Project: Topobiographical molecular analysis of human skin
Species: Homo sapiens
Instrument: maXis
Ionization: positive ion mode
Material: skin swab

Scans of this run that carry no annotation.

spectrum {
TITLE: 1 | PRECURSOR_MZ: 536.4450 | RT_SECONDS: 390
|m/z|intensità|
|-----|-----|
|528.3796|999|
|527.8788|834|
|528.8804|607|
|534.3373|602|
|530.3466|374|
|261.1119|357|
|177.1162|346|
|133.0854|312|
|437.2655|244|
|436.7799|227|
|534.8480|221|
|439.2489|159|
|458.2019|159|
|515.3057|159|
|419.2125|153|
|301.7191|148|
|440.2556|148|
|183.0560|142|
|333.1906|142|
|141.1636|136|
|167.1049|136|
|265.1728|136|
}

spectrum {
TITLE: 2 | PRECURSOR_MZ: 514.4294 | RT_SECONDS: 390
|m/z|intensità|
|-----|-----|
|505.8633|999|
|506.3631|731|
|512.3220|405|
|508.3393|377|
|512.8263|292|
|133.0847|271|
|506.8637|227|
|508.8458|227|
|155.0977|108|
|414.7596|108|
|177.1099|101|
|221.1366|101|
|421.2437|101|
|507.3736|96|
|509.3374|96|
|511.3822|93|
|417.2415|90|
|428.7676|90|
|428.2601|85|
|495.3601|85|
|301.7328|77|
|257.8298|72|
}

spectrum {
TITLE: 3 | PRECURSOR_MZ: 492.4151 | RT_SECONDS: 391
|m/z|intensità|
|-----|-----|
|483.8510|999|
|484.3522|766|
|490.3132|579|
|486.3266|555|
|484.8567|400|
|133.0863|328|
|392.7497|315|
|486.8327|248|
|490.8111|246|
|485.3515|198|
|393.2474|171|
|333.1897|152|
|475.3357|152|
|395.2331|117|
|177.1113|115|
|395.7229|115|
|419.2221|107|
|489.3655|107|
|323.7323|104|
|480.8348|99|
|117.0928|91|
|464.2994|80|
}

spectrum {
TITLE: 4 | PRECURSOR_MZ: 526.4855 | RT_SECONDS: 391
|m/z|intensità|
|-----|-----|
|509.4040|999|
|221.1367|348|
|327.2034|346|
|177.1113|276|
|524.4137|240|
|133.0867|236|
|510.4104|221|
|507.3867|217|
|508.4016|158|
|309.1910|116|
|243.1490|110|
|511.4198|110|
|353.2117|91|
|251.0780|82|
|227.1232|80|
|265.1596|76|
|328.2071|76|
|111.1155|74|
|316.2861|70|
|315.2862|67|
|254.1399|65|
|144.0745|61|
}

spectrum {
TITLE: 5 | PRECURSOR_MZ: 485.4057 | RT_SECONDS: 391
|m/z|intensità|
|-----|-----|
|482.4067|999|
|476.8412|824|
|483.8485|777|
|477.3423|617|
|483.4073|579|
|479.3217|532|
|465.3784|493|
|133.0838|299|
|466.3811|274|
|477.8473|248|
|392.7466|242|
|479.8193|232|
|384.7364|210|
|393.2491|204|
|395.2264|197|
|384.2324|188|
|467.3815|185|
|177.1104|181|
|102.0689|172|
|333.1895|162|
|283.1765|150|
|289.1639|150|
}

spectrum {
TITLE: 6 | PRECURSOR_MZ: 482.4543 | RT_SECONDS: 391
|m/z|intensità|
|-----|-----|
|465.3772|999|
|283.1766|761|
|133.0847|465|
|177.1084|343|
|466.3781|343|
|463.3611|330|
|199.1251|222|
|243.1521|186|
|384.2358|170|
|309.1859|155|
|221.1378|139|
|450.2849|139|
|105.0327|119|
|284.1786|106|
|477.3433|106|
|478.3400|103|
|315.2911|101|
|112.0882|98|
|377.3296|98|
|235.8144|95|
|265.1633|95|
|353.2129|90|
}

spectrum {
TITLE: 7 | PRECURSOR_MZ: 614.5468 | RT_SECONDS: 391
|m/z|intensità|
|-----|-----|
|597.4573|999|
|612.4680|329|
|415.2565|326|
|598.4597|323|
|133.0849|253|
|177.1133|219|
|337.1028|219|
|595.4454|175|
|221.1373|162|
|338.1065|149|
|599.4589|112|
|161.1122|107|
|243.1585|107|
|327.1989|107|
|271.2669|102|
|222.0297|94|
|227.2366|91|
|416.2715|91|
|283.1799|89|
|596.4390|86|
|417.2625|83|
|353.2154|76|
}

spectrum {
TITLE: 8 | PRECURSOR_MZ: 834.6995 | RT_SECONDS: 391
|m/z|intensità|
|-----|-----|
|817.5824|999|
|832.5974|844|
|167.1017|724|
|181.1057|534|
|478.5835|430|
|455.8983|413|
|633.3865|413|
|155.0829|396|
|321.1333|396|
|492.3029|396|
|657.2844|396|
|828.3873|396|
|133.0832|379|
|145.8771|379|
|397.2466|379|
|601.3436|379|
|681.7924|379|
|831.9187|379|
|832.9659|379|
|221.1360|362|
|295.1011|362|
|494.3076|362|
}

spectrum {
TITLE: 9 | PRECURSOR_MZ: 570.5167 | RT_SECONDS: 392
|m/z|intensità|
|-----|-----|
|553.4309|999|
|568.4363|546|
|371.2281|432|
|221.1412|357|
|551.4157|303|
|554.4343|256|
|133.0865|246|
|177.1131|243|
|372.2365|153|
|353.2122|150|
|315.2858|124|
|111.1128|119|
|265.1621|98|
|447.2501|85|
|555.4341|83|
|405.0907|80|
|102.0026|75|
|246.0940|75|
|561.3477|72|
|276.1495|70|
|349.1532|70|
|411.0911|70|
}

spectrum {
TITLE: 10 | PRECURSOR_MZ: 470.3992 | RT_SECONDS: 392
|m/z|intensità|
|-----|-----|
|461.8384|999|
|462.3377|442|
|464.3159|336|
|464.8201|137|
|468.7998|137|
|462.8387|132|
|133.0867|130|
|468.2975|89|
|468.3949|89|
|370.7357|87|
|373.2107|76|
|465.3142|75|
|463.3463|73|
|371.2363|72|
|467.7993|70|
|232.1317|68|
|362.2141|65|
|451.3590|65|
|454.3672|64|
|373.7164|60|
|124.0851|51|
|199.1193|49|
}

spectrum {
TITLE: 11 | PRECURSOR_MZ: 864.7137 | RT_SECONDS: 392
|m/z|intensità|
|-----|-----|
|847.6022|999|
|133.0864|720|
|848.6118|677|
|315.2909|387|
|849.5768|301|
|800.3519|290|
|119.0887|279|
|528.3175|279|
|648.7955|279|
|219.1272|269|
|309.2249|269|
|158.1082|258|
|161.1161|258|
|220.1290|258|
|304.2421|258|
|686.4988|258|
|786.9543|258|
|796.5374|258|
|627.4762|247|
|795.5276|247|
|846.5656|247|
|861.6211|247|
}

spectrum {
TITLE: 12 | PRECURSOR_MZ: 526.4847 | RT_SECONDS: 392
|m/z|intensità|
|-----|-----|
|509.4052|999|
|327.2011|551|
|510.4071|331|
|133.0865|250|
|177.1115|178|
|315.2906|175|
|507.3907|162|
|524.4134|87|
|265.1667|79|
|283.1762|79|
|508.3879|79|
|221.1396|75|
|494.3109|75|
|243.1523|69|
|511.4082|66|
|181.1930|64|
|328.2054|64|
|239.1490|63|
|353.2180|61|
|421.3612|58|
|195.1193|56|
|271.2585|53|
}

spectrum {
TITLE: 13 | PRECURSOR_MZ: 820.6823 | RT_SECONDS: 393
|m/z|intensità|
|-----|-----|
|803.5715|999|
|133.0850|676|
|817.5789|668|
|818.5981|580|
|221.1348|419|
|177.1152|404|
|485.2899|345|
|309.1931|316|
|257.2490|309|
|310.1862|242|
|345.2990|242|
|301.2725|213|
|804.5760|213|
|127.1512|206|
|465.3198|206|
|263.1524|191|
|353.2853|191|
|433.3556|191|
|131.0729|184|
|198.9931|184|
|355.2387|184|
|243.1151|176|
}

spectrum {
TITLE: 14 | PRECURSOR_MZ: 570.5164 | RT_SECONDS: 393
|m/z|intensità|
|-----|-----|
|553.4315|999|
|371.2289|480|
|554.4342|384|
|133.0855|257|
|221.1420|246|
|568.4357|177|
|551.4109|174|
|177.1089|172|
|243.1593|101|
|315.2897|98|
|239.1476|96|
|271.2639|94|
|183.2109|92|
|309.1909|74|
|375.2550|71|
|155.1027|69|
|134.0892|67|
|312.7486|65|
|146.0958|63|
|257.1791|63|
|320.7569|63|
|403.3360|63|
}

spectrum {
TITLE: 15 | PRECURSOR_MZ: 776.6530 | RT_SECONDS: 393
|m/z|intensità|
|-----|-----|
|759.5457|999|
|221.1400|451|
|773.5653|364|
|760.5489|352|
|133.0855|300|
|774.5588|248|
|177.1131|233|
|301.2729|207|
|257.2482|166|
|315.2867|157|
|265.1610|146|
|309.1905|140|
|592.3430|134|
|213.2201|125|
|762.5615|114|
|761.5541|105|
|355.2387|93|
|353.2167|85|
|673.9918|85|
|154.0818|82|
|548.3461|79|
|770.4990|79|
}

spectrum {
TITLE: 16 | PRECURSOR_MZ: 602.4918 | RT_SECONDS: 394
|m/z|intensità|
|-----|-----|
|365.1375|999|
|593.9098|649|
|133.0835|309|
|261.1091|240|
|177.1098|231|
|381.0948|215|
|596.3904|199|
|134.0855|195|
|595.4318|191|
|594.4194|175|
|233.0765|150|
|366.1393|142|
|571.9000|134|
|600.4781|130|
|333.1827|126|
|339.7405|126|
|340.2207|126|
|221.1301|122|
|377.2098|122|
|289.1764|118|
|406.2556|118|
|569.3152|118|
}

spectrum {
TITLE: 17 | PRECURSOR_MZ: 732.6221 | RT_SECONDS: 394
|m/z|intensità|
|-----|-----|
|715.5178|999|
|716.5187|487|
|729.5349|411|
|177.1130|313|
|730.5406|261|
|133.0856|256|
|309.1895|239|
|265.1622|229|
|547.3325|224|
|315.2885|177|
|301.2760|175|
|271.2645|172|
|353.2156|170|
|257.2475|153|
|717.5295|130|
|175.0931|118|
|221.1373|113|
|222.1391|101|
|718.5269|101|
|302.2843|89|
|548.3281|89|
|258.2513|86|
}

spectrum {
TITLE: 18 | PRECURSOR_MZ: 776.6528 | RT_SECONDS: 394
|m/z|intensità|
|-----|-----|
|759.5372|999|
|773.5629|971|
|133.0865|706|
|774.5669|640|
|177.1103|419|
|265.1624|419|
|760.5475|408|
|221.1349|359|
|257.2475|287|
|441.2657|248|
|397.2291|226|
|309.1872|182|
|301.2691|171|
|315.2847|166|
|353.2152|166|
|586.9409|166|
|213.2195|149|
|239.1460|149|
|568.5809|149|
|113.1380|143|
|318.0198|143|
|335.1931|143|
}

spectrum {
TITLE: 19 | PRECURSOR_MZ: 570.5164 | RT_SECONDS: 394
|m/z|intensità|
|-----|-----|
|553.4329|999|
|554.4355|246|
|371.2280|197|
|177.1110|182|
|133.0851|178|
|221.1376|138|
|265.1647|111|
|315.2901|100|
|309.1930|70|
|183.2070|51|
|372.2287|45|
|320.7500|42|
|568.4422|42|
|199.1271|39|
|509.4053|38|
|397.2369|37|
|472.2838|37|
|161.1147|33|
|568.8559|33|
|227.2345|33|
|327.2008|33|
|283.1686|32|
}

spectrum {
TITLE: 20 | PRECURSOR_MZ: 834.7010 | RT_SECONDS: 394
|m/z|intensità|
|-----|-----|
|817.5869|999|
|133.0851|483|
|832.5991|393|
|221.1394|369|
|818.5869|369|
|315.2901|319|
|159.0996|278|
|832.4403|246|
|751.5054|238|
|773.5479|229|
|126.1264|213|
|547.3359|213|
|697.7230|213|
|831.5018|213|
|833.0715|213|
|604.2625|205|
|233.1323|197|
|365.1469|197|
|371.1742|197|
|561.3695|197|
|131.0728|188|
|155.0953|188|
}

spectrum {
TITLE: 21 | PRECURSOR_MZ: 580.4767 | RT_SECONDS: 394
|m/z|intensità|
|-----|-----|
|571.9041|999|
|572.4030|867|
|133.0853|561|
|577.4156|392|
|574.3777|306|
|572.9017|296|
|574.8896|260|
|124.0795|210|
|333.1938|196|
|480.8057|192|
|573.4136|187|
|289.1605|182|
|362.1282|173|
|393.2023|169|
|177.1131|164|
|334.1904|160|
|577.3135|160|
|267.1556|155|
|361.1274|155|
|576.4124|155|
|221.1456|151|
|399.2809|151|
}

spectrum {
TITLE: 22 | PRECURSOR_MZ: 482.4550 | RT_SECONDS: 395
|m/z|intensità|
|-----|-----|
|465.3775|999|
|283.1761|870|
|177.1096|405|
|466.3840|380|
|133.0849|377|
|463.3648|310|
|221.1389|194|
|467.3850|132|
|480.3940|127|
|397.2458|124|
|284.1817|118|
|265.1706|115|
|464.3703|115|
|199.1262|113|
|415.2574|110|
|178.1152|104|
|127.1473|98|
|195.1255|93|
|225.7990|84|
|285.1740|84|
|384.2328|84|
|450.2772|82|
}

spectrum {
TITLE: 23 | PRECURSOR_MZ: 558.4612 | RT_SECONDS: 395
|m/z|intensità|
|-----|-----|
|549.8902|999|
|550.3948|507|
|133.0856|437|
|177.1140|345|
|550.8949|197|
|289.1582|168|
|552.8697|156|
|458.7827|139|
|321.2508|136|
|163.0748|130|
|421.2376|127|
|113.1338|125|
|459.2839|113|
|505.8732|110|
|552.3641|107|
|155.1026|96|
|460.2952|96|
|553.3586|96|
|419.2234|93|
|377.2123|90|
|461.2713|87|
|555.4232|87|
}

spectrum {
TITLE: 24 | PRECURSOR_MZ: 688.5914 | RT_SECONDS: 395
|m/z|intensità|
|-----|-----|
|671.4949|999|
|133.0858|496|
|672.4978|475|
|685.5102|393|
|177.1103|391|
|686.5144|266|
|673.5038|204|
|265.1621|191|
|353.2180|180|
|309.1910|168|
|221.1366|163|
|301.2734|153|
|503.3062|146|
|271.2630|133|
|257.2495|127|
|397.2458|101|
|227.2361|97|
|131.0682|95|
|266.1732|84|
|315.2869|84|
|504.3097|82|
|591.3612|82|
}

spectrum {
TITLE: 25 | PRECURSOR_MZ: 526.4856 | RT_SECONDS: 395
|m/z|intensità|
|-----|-----|
|509.4051|999|
|327.2015|337|
|510.4067|298|
|133.0850|249|
|177.1122|189|
|221.1377|147|
|265.1619|123|
|315.2865|100|
|328.2035|100|
|511.4162|85|
|243.1511|82|
|271.2620|76|
|183.2094|59|
|239.1485|52|
|227.2384|48|
|524.4086|47|
|178.1169|44|
|428.2559|43|
|309.1912|42|
|199.1246|41|
|425.2223|36|
|436.7730|35|
}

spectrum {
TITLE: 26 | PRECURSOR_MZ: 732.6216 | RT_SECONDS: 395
|m/z|intensità|
|-----|-----|
|729.5369|999|
|715.5200|666|
|730.5440|423|
|133.0866|322|
|221.1362|301|
|315.2896|275|
|265.1638|270|
|663.4569|243|
|726.4932|238|
|729.4213|212|
|547.3362|206|
|730.4272|201|
|717.5377|196|
|309.1892|164|
|716.5143|153|
|227.2348|148|
|257.2483|143|
|269.0623|143|
|531.1817|137|
|225.1691|132|
|728.9773|132|
|175.0961|127|
}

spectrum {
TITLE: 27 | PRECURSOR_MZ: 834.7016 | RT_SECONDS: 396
|m/z|intensità|
|-----|-----|
|817.5935|999|
|133.0859|645|
|818.5901|510|
|177.1107|396|
|365.1461|385|
|315.2874|375|
|832.6041|375|
|309.1881|364|
|353.2178|354|
|397.2522|323|
|114.0683|302|
|819.6054|302|
|296.1607|260|
|341.8360|260|
|355.1485|260|
|441.2699|260|
|515.3011|260|
|643.7661|260|
|139.1089|250|
|272.1366|250|
|273.1641|250|
|101.0590|239|
}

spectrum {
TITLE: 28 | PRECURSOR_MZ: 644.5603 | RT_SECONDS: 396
|m/z|intensità|
|-----|-----|
|627.4689|999|
|628.4736|364|
|459.2820|220|
|301.2726|200|
|177.1126|197|
|133.0853|150|
|221.1377|136|
|257.2440|124|
|641.4871|114|
|642.4840|109|
|629.4784|108|
|309.1897|98|
|365.1369|92|
|117.0924|84|
|271.2625|82|
|222.1358|69|
|265.1647|66|
|315.2839|54|
|415.2538|51|
|134.0891|49|
|162.1181|48|
|169.1963|48|
}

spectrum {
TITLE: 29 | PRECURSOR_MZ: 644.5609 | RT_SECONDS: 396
|m/z|intensità|
|-----|-----|
|627.2448|999|
|133.0393|471|
|628.2465|408|
|177.0480|346|
|301.1667|251|
|459.1149|217|
|641.2559|155|
|642.2565|146|
|221.0609|128|
|257.1548|128|
|629.2471|126|
|353.0923|121|
|271.1695|108|
|309.0816|106|
|265.0676|95|
|365.0008|80|
|213.1474|58|
|546.6454|58|
|222.0635|51|
|266.0733|46|
|178.0516|43|
|169.1348|42|
}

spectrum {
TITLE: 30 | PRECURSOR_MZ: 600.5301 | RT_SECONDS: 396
|m/z|intensità|
|-----|-----|
|583.2357|999|
|584.2369|322|
|133.0383|291|
|415.1062|253|
|257.1545|230|
|177.0481|176|
|301.1680|170|
|597.2479|141|
|221.0594|135|
|265.0709|117|
|309.0812|111|
|213.1464|108|
|539.2281|96|
|365.0048|85|
|593.7078|82|
|451.2045|69|
|598.2530|68|
|495.2162|65|
|302.1684|63|
|416.1053|60|
|585.2373|60|
|178.0531|58|
}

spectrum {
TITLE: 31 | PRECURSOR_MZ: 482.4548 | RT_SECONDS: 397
|m/z|intensità|
|-----|-----|
|465.2144|999|
|283.0747|480|
|133.0388|372|
|177.0497|229|
|466.2168|226|
|199.0556|162|
|221.0605|138|
|315.1738|96|
|124.0347|93|
|271.1644|90|
|239.0603|73|
|155.0432|68|
|222.0686|68|
|265.0681|68|
|467.2142|68|
|384.0980|67|
|195.0549|61|
|284.0765|58|
|183.1442|57|
|210.0372|46|
|232.0493|44|
|134.0427|43|
}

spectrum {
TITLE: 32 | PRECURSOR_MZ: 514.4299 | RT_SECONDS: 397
|m/z|intensità|
|-----|-----|
|505.6843|999|
|506.1847|395|
|506.6881|270|
|512.2375|243|
|508.6640|218|
|508.1595|199|
|133.0383|142|
|406.1083|110|
|417.0916|102|
|177.0500|98|
|415.1137|86|
|482.1078|70|
|509.1653|57|
|265.0689|56|
|495.2168|55|
|134.0470|54|
|188.0392|54|
|243.0660|52|
|512.1226|52|
|221.0637|51|
|418.0866|50|
|511.2220|47|
}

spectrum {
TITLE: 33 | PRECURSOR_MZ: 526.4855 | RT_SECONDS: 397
|m/z|intensità|
|-----|-----|
|509.2223|999|
|327.0869|447|
|510.2293|286|
|133.0396|267|
|177.0498|267|
|221.0574|237|
|328.0857|174|
|511.2253|120|
|494.1362|111|
|199.0553|95|
|271.1660|86|
|315.1746|82|
|265.0678|72|
|495.1472|65|
|227.1516|63|
|505.1283|63|
|113.0916|62|
|283.0714|62|
|465.2208|61|
|309.0797|59|
|353.0910|58|
|243.0676|55|
}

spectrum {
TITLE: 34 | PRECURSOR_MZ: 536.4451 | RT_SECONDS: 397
|m/z|intensità|
|-----|-----|
|527.6885|999|
|528.1900|697|
|530.1654|335|
|133.0394|315|
|530.6675|260|
|528.6922|200|
|531.1616|191|
|257.1550|151|
|428.1250|138|
|289.0571|135|
|276.0594|128|
|534.1990|125|
|309.0766|118|
|439.0925|112|
|209.0830|108|
|195.0667|105|
|232.0450|102|
|278.9854|99|
|364.0762|95|
|533.1972|95|
|175.0840|92|
|239.1583|92|
}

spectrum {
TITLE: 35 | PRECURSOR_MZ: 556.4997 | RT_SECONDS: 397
|m/z|intensità|
|-----|-----|
|539.0324|999|
|540.0358|367|
|132.9911|239|
|176.9867|232|
|257.0646|201|
|370.9643|200|
|220.9813|124|
|301.0612|108|
|554.0385|77|
|371.9632|64|
|213.0696|61|
|541.0361|50|
|308.9687|50|
|258.0649|48|
|264.9769|47|
|553.0370|45|
|117.0076|39|
|326.9711|36|
|451.0432|34|
|302.0638|34|
|549.9977|33|
|449.9613|31|
}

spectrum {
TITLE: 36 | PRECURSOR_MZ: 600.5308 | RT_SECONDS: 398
|m/z|intensità|
|-----|-----|
|583.0270|999|
|176.9871|385|
|132.9918|366|
|584.0298|274|
|220.9792|269|
|414.9577|264|
|257.0640|180|
|585.0386|180|
|598.0382|166|
|364.8750|165|
|301.0565|130|
|308.9691|123|
|227.0771|108|
|593.5072|95|
|174.0362|94|
|271.0694|92|
|282.9750|88|
|370.9579|87|
|213.0649|83|
|264.9722|83|
|326.9694|80|
|177.9888|78|
}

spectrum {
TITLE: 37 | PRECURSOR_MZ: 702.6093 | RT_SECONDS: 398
|m/z|intensità|
|-----|-----|
|685.0240|999|
|686.0244|507|
|364.8766|352|
|132.9912|347|
|605.0042|185|
|687.0301|144|
|176.9838|123|
|308.9627|110|
|502.9527|102|
|342.9136|93|
|315.0653|86|
|264.9756|76|
|392.9393|65|
|162.9583|62|
|220.9789|60|
|183.0744|57|
|484.9521|51|
|683.0191|48|
|188.9751|46|
|272.0793|46|
|390.9759|46|
|597.0391|45|
}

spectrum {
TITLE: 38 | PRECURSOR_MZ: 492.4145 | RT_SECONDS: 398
|m/z|intensità|
|-----|-----|
|483.5077|999|
|484.0096|595|
|485.9836|358|
|392.4692|228|
|484.5063|142|
|486.4820|136|
|394.9442|122|
|176.9860|118|
|383.9603|116|
|132.9922|109|
|489.0112|74|
|395.4439|66|
|288.9532|65|
|220.9794|64|
|253.9573|64|
|402.9276|62|
|486.9905|61|
|242.9794|59|
|297.9493|57|
|332.9518|56|
|264.9702|55|
|384.9543|52|
}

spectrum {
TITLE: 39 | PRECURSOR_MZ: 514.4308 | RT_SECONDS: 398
|m/z|intensità|
|-----|-----|
|512.0530|999|
|495.0378|273|
|505.5022|133|
|496.0398|95|
|132.9908|79|
|506.0085|61|
|176.9870|41|
|507.9794|37|
|508.4766|24|
}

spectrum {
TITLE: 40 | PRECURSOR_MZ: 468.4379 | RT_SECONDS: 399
|m/z|intensità|
|-----|-----|
|451.2023|999|
|283.0748|418|
|133.0392|285|
|452.2062|279|
|257.1567|181|
|177.0486|163|
|362.0921|92|
|301.1684|91|
|221.0596|80|
|199.0545|79|
|453.2065|69|
|265.0714|52|
|169.1350|48|
|284.0748|46|
|258.1601|43|
|239.0663|42|
|155.0445|41|
|213.1465|39|
|243.0646|38|
|466.2222|36|
|178.0518|35|
|195.0518|35|
}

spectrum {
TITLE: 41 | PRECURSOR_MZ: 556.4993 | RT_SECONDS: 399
|m/z|intensità|
|-----|-----|
|539.2281|999|
|133.0394|715|
|371.0959|616|
|177.0512|504|
|540.2255|455|
|221.0600|432|
|265.0687|360|
|554.2404|292|
|271.1704|284|
|549.6912|265|
|257.1559|252|
|550.1964|225|
|315.1945|220|
|353.0934|180|
|134.0422|166|
|301.1581|162|
|316.1805|162|
|459.1382|153|
|541.2355|153|
|327.0785|148|
|111.0755|144|
|552.1885|135|
}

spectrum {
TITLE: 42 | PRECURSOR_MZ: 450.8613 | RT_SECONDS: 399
|m/z|intensità|
|-----|-----|
|442.1456|999|
|439.6675|683|
|351.0754|585|
|440.1700|470|
|133.0396|358|
|340.0871|283|
|177.0498|258|
|448.1780|250|
|440.6697|210|
|449.1786|209|
|221.0598|185|
|448.6815|168|
|431.1612|156|
|232.0488|139|
|362.0962|133|
|243.0651|128|
|431.6547|119|
|155.0438|111|
|127.1051|105|
|283.0758|102|
|349.1000|98|
|199.0537|96|
}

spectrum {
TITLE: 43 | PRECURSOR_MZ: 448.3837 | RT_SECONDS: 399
|m/z|intensità|
|-----|-----|
|439.6678|999|
|442.1451|632|
|440.1689|428|
|340.0887|339|
|351.0760|304|
|133.0389|218|
|445.1852|170|
|440.6696|168|
|441.1635|118|
|254.0544|111|
|221.0629|103|
|428.1158|103|
|283.0753|99|
|342.6504|92|
|377.0749|72|
|431.1609|71|
|271.1675|65|
|349.0968|65|
|276.0538|62|
|315.1837|61|
|210.0461|54|
|127.1009|53|
}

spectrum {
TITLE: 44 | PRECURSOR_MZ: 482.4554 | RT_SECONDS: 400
|m/z|intensità|
|-----|-----|
|465.3789|999|
|283.1743|511|
|466.3820|271|
|177.1123|130|
|133.0863|127|
|221.1374|65|
|315.2864|49|
|284.1759|46|
|271.2654|36|
|467.3824|35|
|239.1498|31|
}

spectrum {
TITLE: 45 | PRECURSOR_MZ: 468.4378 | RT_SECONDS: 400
|m/z|intensità|
|-----|-----|
|451.3626|999|
|177.1117|291|
|283.1750|259|
|133.0867|162|
|452.3680|156|
|362.2246|130|
|257.2449|120|
|221.1380|109|
|461.8343|81|
|362.7230|80|
|301.2752|58|
|258.2501|57|
|113.1338|55|
|134.0901|54|
|265.1644|53|
|370.7378|51|
|466.3910|51|
|284.1774|50|
|453.3243|49|
|453.3675|46|
|117.0902|45|
|195.1208|45|
}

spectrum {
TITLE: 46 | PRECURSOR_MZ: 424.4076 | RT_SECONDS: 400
|m/z|intensità|
|-----|-----|
|407.3373|999|
|239.1485|427|
|408.3394|288|
|133.0852|259|
|177.1118|114|
|240.1529|88|
|257.2485|86|
|318.1960|68|
|421.3495|57|
|409.3412|53|
|151.0960|50|
|221.1376|50|
|213.2227|41|
|422.3609|41|
|195.1245|37|
|134.0905|36|
|318.6978|34|
|363.3128|34|
|199.1245|33|
|169.1921|33|
|241.1543|31|
|302.2791|27|
}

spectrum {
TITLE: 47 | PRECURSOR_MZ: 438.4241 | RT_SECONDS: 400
|m/z|intensità|
|-----|-----|
|421.3522|999|
|239.1496|683|
|422.3543|338|
|133.0861|266|
|177.1117|173|
|240.1526|116|
|221.1349|87|
|340.2113|61|
|271.2620|43|
|155.1020|42|
|178.1130|42|
|315.2890|41|
|423.3572|37|
|195.1212|36|
|222.1452|31|
|113.1334|30|
|151.0944|29|
|127.1485|28|
|340.7086|26|
|406.2596|24|
|125.1287|23|
|196.1249|23|
}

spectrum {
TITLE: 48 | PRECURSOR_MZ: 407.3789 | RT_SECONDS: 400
|m/z|intensità|
|-----|-----|
|133.0868|999|
|239.1473|487|
|177.1138|458|
|155.0957|377|
|257.2448|242|
|353.2179|237|
|240.1514|229|
|102.0636|209|
|296.1813|180|
|189.0450|160|
|145.0160|139|
|113.1304|131|
|213.2256|127|
|146.0921|123|
|101.9945|115|
|196.1314|115|
|144.0756|111|
|163.0306|111|
|170.1980|111|
|190.1221|111|
|97.1031|106|
|124.0784|106|
}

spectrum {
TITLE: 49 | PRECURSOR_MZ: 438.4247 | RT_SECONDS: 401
|m/z|intensità|
|-----|-----|
|421.3527|999|
|239.1487|908|
|133.0852|238|
|422.3543|238|
|177.1129|217|
|423.3596|65|
|240.1519|58|
|221.1392|52|
|151.0949|48|
|271.2638|42|
|183.2126|34|
|113.1322|33|
|195.1209|33|
|199.1234|33|
|124.0828|32|
|155.0958|31|
|417.2487|31|
|134.0871|30|
|315.2926|28|
|377.3283|26|
|111.1179|25|
|340.7090|25|
}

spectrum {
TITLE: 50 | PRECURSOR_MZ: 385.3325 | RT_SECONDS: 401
|m/z|intensità|
|-----|-----|
|133.0872|999|
|177.1151|590|
|207.0529|534|
|189.0405|375|
|102.0672|352|
|234.2083|318|
|197.1240|307|
|233.0637|307|
|124.0784|295|
|163.0269|295|
|258.1779|295|
|332.7807|295|
|103.0353|284|
|189.1065|284|
|241.1259|284|
|286.1534|284|
|347.9950|284|
|351.3261|284|
|219.0948|273|
|285.1621|273|
|383.4121|261|
|111.0500|250|
}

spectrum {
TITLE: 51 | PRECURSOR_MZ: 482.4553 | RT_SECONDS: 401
|m/z|intensità|
|-----|-----|
|465.3792|999|
|283.1752|489|
|466.3831|217|
|133.0863|195|
|177.1128|128|
|271.2649|81|
|183.2103|72|
|221.1392|72|
|467.3892|59|
|284.1772|58|
|239.1515|52|
|315.2889|51|
|195.1206|35|
|199.1249|29|
|265.1703|28|
|227.2347|28|
|127.1475|20|
|378.3266|20|
}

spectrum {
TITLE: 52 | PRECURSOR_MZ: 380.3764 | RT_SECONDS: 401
|m/z|intensità|
|-----|-----|
|363.3090|999|
|195.1236|802|
|133.0852|348|
|177.1110|237|
|364.3119|237|
|257.2494|136|
|196.1232|130|
|319.2815|98|
|107.0706|96|
|276.2618|93|
|365.3173|90|
|360.1796|81|
|155.1052|78|
|127.1458|75|
|199.1277|75|
|176.1052|72|
|117.0917|70|
|170.1955|67|
|247.0930|67|
|256.1343|67|
|259.2556|67|
|143.1691|64|
}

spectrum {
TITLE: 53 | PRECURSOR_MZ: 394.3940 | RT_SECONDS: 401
|m/z|intensità|
|-----|-----|
|195.1222|999|
|377.3263|899|
|133.0856|285|
|378.3287|249|
|196.1250|153|
|177.1124|115|
|379.3350|64|
|131.0683|59|
|111.1156|56|
|107.0678|52|
|265.1632|52|
|183.2119|51|
|379.1805|47|
|257.0866|37|
|296.0480|36|
|274.1806|35|
|155.1008|33|
|199.1277|33|
|146.0917|32|
|151.0943|32|
|235.0975|32|
|125.1326|31|
}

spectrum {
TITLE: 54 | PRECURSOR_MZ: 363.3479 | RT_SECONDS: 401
|m/z|intensità|
|-----|-----|
|164.0783|999|
|195.1201|921|
|163.0748|474|
|345.2189|405|
|133.0852|310|
|134.0877|301|
|145.0175|301|
|332.6901|284|
|155.1002|224|
|221.1389|224|
|311.1472|215|
|353.2068|215|
|181.0388|207|
|100.9863|198|
|165.0780|198|
|177.1117|198|
|189.0464|189|
|290.1866|189|
|169.2010|181|
|243.0985|181|
|260.1656|181|
|289.1951|181|
}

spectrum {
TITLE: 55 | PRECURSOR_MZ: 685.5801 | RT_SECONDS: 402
|m/z|intensità|
|-----|-----|
|133.0857|999|
|177.1123|754|
|221.1390|500|
|503.3061|478|
|271.2629|467|
|315.2883|451|
|183.2108|301|
|265.1646|290|
|309.1918|258|
|227.2343|162|
|316.2899|156|
|504.3079|146|
|131.0715|128|
|223.1494|119|
|219.1211|111|
|397.2433|107|
|598.4642|96|
|117.0918|92|
|179.1249|90|
|641.4775|89|
|353.2206|87|
|161.1147|86|
}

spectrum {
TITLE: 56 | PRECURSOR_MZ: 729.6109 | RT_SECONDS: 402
|m/z|intensità|
|-----|-----|
|133.0849|999|
|221.1399|954|
|177.1124|790|
|547.3322|651|
|315.2918|524|
|265.1644|520|
|271.2632|418|
|441.2687|360|
|397.2430|344|
|663.4566|303|
|227.2394|299|
|353.2184|299|
|309.1908|274|
|113.1334|246|
|183.2088|229|
|548.3422|205|
|641.4865|184|
|403.3340|180|
|465.3890|180|
|283.1728|176|
|111.1176|172|
|228.2375|168|
}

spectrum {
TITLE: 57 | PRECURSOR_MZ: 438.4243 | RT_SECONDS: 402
|m/z|intensità|
|-----|-----|
|421.3531|999|
|239.1488|865|
|422.3560|269|
|133.0853|265|
|177.1113|175|
|240.1527|122|
|271.2607|75|
|221.1434|65|
|151.0975|65|
|183.2088|59|
|141.1619|49|
|252.1661|43|
|406.2544|37|
|134.0884|36|
|127.1482|33|
|315.2884|33|
|423.3623|30|
|272.2675|29|
|199.1244|25|
|218.1042|25|
|117.0971|24|
|371.2334|23|
}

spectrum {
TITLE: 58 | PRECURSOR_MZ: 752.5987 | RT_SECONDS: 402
|m/z|intensità|
|-----|-----|
|748.5676|999|
|749.5748|971|
|643.4991|198|
|732.5406|176|
|283.2316|165|
|748.9423|159|
|731.5560|154|
|206.1034|148|
|611.3062|148|
|750.5629|148|
|551.3026|143|
|570.3224|143|
|701.5992|143|
|472.3064|137|
|595.2891|137|
|155.0680|132|
|361.0555|132|
|708.2820|132|
|265.0984|126|
|749.9479|126|
}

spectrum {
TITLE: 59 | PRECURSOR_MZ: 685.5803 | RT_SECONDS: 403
|m/z|intensità|
|-----|-----|
|133.0855|999|
|177.1116|651|
|503.3025|600|
|183.2094|585|
|315.2878|494|
|221.1410|338|
|265.1641|338|
|309.1920|294|
|327.2036|265|
|316.2882|262|
|227.2391|254|
|271.2650|247|
|504.3148|222|
|283.1756|214|
|371.2290|211|
|161.1165|196|
|175.0986|171|
|141.1636|160|
|211.0216|153|
|239.1505|153|
|459.2753|153|
|325.1970|149|
}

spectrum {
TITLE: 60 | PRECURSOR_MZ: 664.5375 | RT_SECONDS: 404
|m/z|intensità|
|-----|-----|
|365.1376|999|
|325.1984|626|
|366.1421|175|
|661.5175|125|
|326.1960|98|
|163.0747|79|
|660.5125|61|
}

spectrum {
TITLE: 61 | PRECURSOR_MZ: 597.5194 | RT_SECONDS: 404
|m/z|intensità|
|-----|-----|
|133.0854|999|
|415.2539|816|
|177.1119|567|
|221.1380|400|
|315.2888|338|
|183.2099|247|
|416.2548|243|
|309.1921|215|
|265.1641|199|
|271.2632|191|
|227.2375|171|
|371.2296|169|
|283.1769|165|
|117.0904|151|
|353.2110|145|
|327.2003|119|
|359.3168|115|
|417.2522|113|
|509.4124|90|
|195.1245|86|
|553.4266|86|
|178.1143|82|
}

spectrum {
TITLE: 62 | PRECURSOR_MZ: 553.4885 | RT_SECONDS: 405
|m/z|intensità|
|-----|-----|
|371.2268|999|
|133.0860|760|
|177.1123|525|
|221.1379|417|
|271.2618|383|
|315.2915|214|
|372.2299|207|
|265.1649|182|
|327.2007|169|
|183.2113|131|
|283.1694|108|
|239.1488|74|
|465.3780|74|
|175.0993|73|
|117.0894|71|
|227.2401|71|
|178.1152|70|
|316.2903|69|
|99.1176|64|
|131.0686|63|
|127.1477|57|
|184.2144|57|
}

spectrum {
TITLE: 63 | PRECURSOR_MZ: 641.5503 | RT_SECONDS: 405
|m/z|intensità|
|-----|-----|
|133.0856|999|
|177.1118|961|
|325.1985|849|
|337.1060|824|
|459.2794|582|
|315.2876|577|
|326.2027|312|
|221.1383|305|
|183.2101|283|
|271.2605|278|
|265.1641|269|
|117.0905|200|
|309.1949|189|
|338.1100|186|
|397.2427|171|
|460.2861|162|
|365.1351|159|
|131.0699|137|
|227.2357|130|
|134.0876|123|
|415.2490|117|
|353.2143|101|
}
